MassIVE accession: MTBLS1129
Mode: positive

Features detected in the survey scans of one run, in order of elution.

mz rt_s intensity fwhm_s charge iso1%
583.836 247 7.1e3 2 - -
679.596 247 5.7e3 2 - -
679.391 247 4.9e3 2 - -
572.187 248 3.2e4 2 2 69
579.040 248 3.1e4 2 - -
691.238 248 2.7e4 2 - -
691.037 248 2.7e4 2 - -
578.873 248 2.6e4 2 - -
692.226 248 2.6e4 2 1 64
573.019 248 2.6e4 2 3 106
683.026 248 2.0e4 2 - -
691.827 248 2.0e4 2 - -
580.854 248 1.9e4 3 - -
693.021 248 1.8e4 2 - -
860.521 248 1.7e4 2 2 60
692.428 248 1.7e4 2 - -
859.533 248 1.7e4 2 - -
576.854 248 1.6e4 2 3 56
576.038 248 1.6e4 2 - -
576.688 248 1.4e4 2 3 97
571.365 248 1.4e4 2 - -
574.009 248 1.3e4 2 - -
584.353 248 1.0e4 2 - -
569.176 248 1.0e4 1 3 146
296.117 248 8.4e3 2 - -
861.771 248 8.4e3 2 - -
570.329 248 8.2e3 2 - -
687.624 248 8.2e3 2 - -
570.176 248 8.1e3 2 2 80
577.535 248 7.7e3 2 - -
692.630 248 7.4e3 1 - -
231.907 248 6.9e3 6 - -
682.826 248 6.9e3 2 - -
577.334 248 5.6e3 2 - -
691.633 248 5.1e3 2 - -
580.686 248 3.2e4 3 1 34
579.528 248 3.2e4 2 3 117
586.866 248 2.8e4 3 3 155
699.841 248 2.7e4 2 - -
587.689 248 2.6e4 3 3 102
701.034 248 2.5e4 2 - -
700.041 248 2.4e4 2 - -
580.360 248 2.1e4 1 - -
586.044 248 2.1e4 3 2 106
870.539 248 1.9e4 2 - -
588.690 248 1.7e4 2 1 39
584.193 248 1.7e4 2 - -
691.435 248 1.6e4 2 - -
701.232 248 1.6e4 2 - -
578.704 248 1.6e4 2 2 112
702.023 248 1.5e4 2 - -
586.701 248 1.4e4 2 - -
690.836 248 1.4e4 2 - -
700.242 248 1.4e4 2 - -
577.682 248 1.2e4 2 - -
583.360 248 1.2e4 3 - -
871.279 248 1.1e4 2 2 138
860.278 248 1.0e4 3 2 150
859.033 248 9.9e3 2 - -
870.046 248 8.5e3 2 - -
584.835 248 8.2e3 2 - -
696.431 248 7.9e3 2 - -
702.606 248 7.7e3 1 - -
701.432 248 7.3e3 2 - -
575.686 248 6.9e3 2 - -
696.633 248 6.4e3 2 - -
862.258 248 4.9e3 1 - -
579.700 248 4.1e4 3 3 74
700.832 248 3.0e4 2 - -
593.715 248 2.7e4 2 - -
709.838 248 2.3e4 2 - -
708.641 248 2.2e4 2 - -
587.367 248 2.1e4 2 - -
871.530 248 1.9e4 2 - -
870.290 248 1.8e4 2 2 56
700.629 248 1.8e4 2 - -
701.826 248 1.7e4 2 - -
590.701 248 1.5e4 3 - -
882.535 248 1.5e4 3 2 65
710.827 248 1.3e4 2 - -
882.781 248 1.3e4 2 - -
709.045 248 1.3e4 2 - -
708.439 248 1.3e4 2 - -
699.639 248 1.2e4 2 - -
591.185 248 1.0e4 1 - -
588.522 248 9.9e3 2 3 108
591.046 248 9.5e3 2 - -
595.842 248 8.6e3 2 - -
872.777 248 8.6e3 3 - -
583.199 248 8.4e3 2 - -
582.187 248 8.0e3 3 - -
597.692 248 7.3e3 3 - -
574.678 248 6.7e3 2 - -
599.344 248 6.5e3 2 - -
598.343 248 6.3e3 2 - -
705.232 248 5.8e3 1 - -
596.842 248 5.7e3 2 - -
299.110 248 5.1e3 1 - -
595.197 248 3.4e4 2 - -
593.547 248 3.4e4 2 2 42
594.205 248 3.3e4 2 3 119
709.638 248 2.9e4 2 - -
718.445 248 2.7e4 2 - -
602.045 248 2.6e4 3 1 34
587.858 248 2.5e4 3 3 79
708.848 248 2.5e4 2 - -
709.437 248 1.7e4 2 - -
596.192 248 1.6e4 2 - -
881.295 248 1.6e4 2 1 57
710.632 248 1.6e4 2 - -
591.693 248 1.5e4 2 1 52
893.541 248 1.5e4 2 - -
591.531 248 1.5e4 2 - -
710.036 248 1.4e4 2 - -
593.376 248 1.3e4 2 2 116
598.051 248 1.3e4 2 2 45
598.700 248 1.3e4 2 2 78
605.707 248 1.1e4 2 3 72
717.251 248 1.1e4 2 - -
603.363 248 1.0e4 2 3 100
881.042 248 8.7e3 1 2 159
892.055 248 8.0e3 1 - -
884.025 248 7.7e3 1 - -
589.337 248 5.6e3 1 - -
720.619 248 5.4e3 1 - -
605.844 248 4.6e3 2 - -
723.438 248 4.4e3 2 - -
601.875 249 3.6e4 2 1 46
602.704 249 3.0e4 2 2 49
602.534 249 2.9e4 2 3 57
600.883 249 2.7e4 2 3 77
608.876 249 2.4e4 2 3 160
609.379 249 2.2e4 2 3 106
717.449 249 2.2e4 2 - -
717.652 249 2.1e4 2 - -
718.644 249 2.1e4 2 - -
718.246 249 1.8e4 2 - -
600.716 249 1.8e4 2 3 170
602.207 249 1.7e4 3 - -
595.532 249 1.5e4 2 - -
719.632 249 1.4e4 2 - -
893.794 249 1.4e4 2 - -
605.557 249 1.3e4 2 - -
892.300 249 1.3e4 2 2 58
717.854 249 1.2e4 2 - -
603.526 249 1.2e4 1 - -
903.808 249 9.3e3 2 - -
613.203 249 8.2e3 2 - -
612.204 249 7.9e3 3 - -
903.060 249 7.7e3 1 2 172
718.048 249 7.5e3 2 - -
895.026 249 6.4e3 1 - -
894.781 249 6.3e3 1 - -
221.138 249 4.6e3 4 - -
616.553 249 3.4e4 2 - -
608.219 249 3.1e4 2 3 67
609.874 249 2.8e4 2 3 65
727.248 249 2.5e4 1 - -
727.446 249 2.1e4 2 - -
726.255 249 1.9e4 2 - -
608.057 249 1.9e4 2 3 132
726.454 249 1.9e4 2 - -
736.253 249 1.8e4 2 - -
606.203 249 1.6e4 2 - -
612.713 249 1.4e4 2 - -
727.048 249 1.4e4 2 1 56
728.440 249 1.4e4 1 - -
728.241 249 1.3e4 2 - -
914.311 249 1.3e4 2 - -
609.555 249 1.2e4 2 - -
904.549 249 1.2e4 2 - -
727.646 249 1.2e4 2 - -
904.797 249 1.1e4 2 - -
616.878 249 1.1e4 2 - -
606.554 249 1.0e4 2 - -
604.701 249 8.4e3 3 2 107
914.068 249 7.4e3 1 2 156
735.660 249 6.7e3 2 - -
614.352 249 5.9e3 2 - -
618.358 249 5.7e3 1 - -
604.848 249 4.6e3 2 - -
623.726 249 3.7e4 2 3 73
616.380 249 3.5e4 2 3 79
617.213 249 2.9e4 2 2 41
615.562 249 2.7e4 2 3 61
615.722 249 2.6e4 2 2 111
617.377 249 2.2e4 2 - -
736.053 249 2.1e4 2 - -
744.856 249 1.8e4 2 1 52
735.262 249 1.6e4 2 - -
735.060 249 1.6e4 2 - -
620.064 249 1.4e4 2 - -
616.062 249 1.4e4 2 - -
613.710 249 1.3e4 2 2 44
610.701 249 1.3e4 2 1 55
735.853 249 1.3e4 2 - -
737.044 249 1.3e4 2 - -
735.459 249 1.2e4 1 - -
620.714 249 1.1e4 3 2 96
726.654 249 1.0e4 2 - -
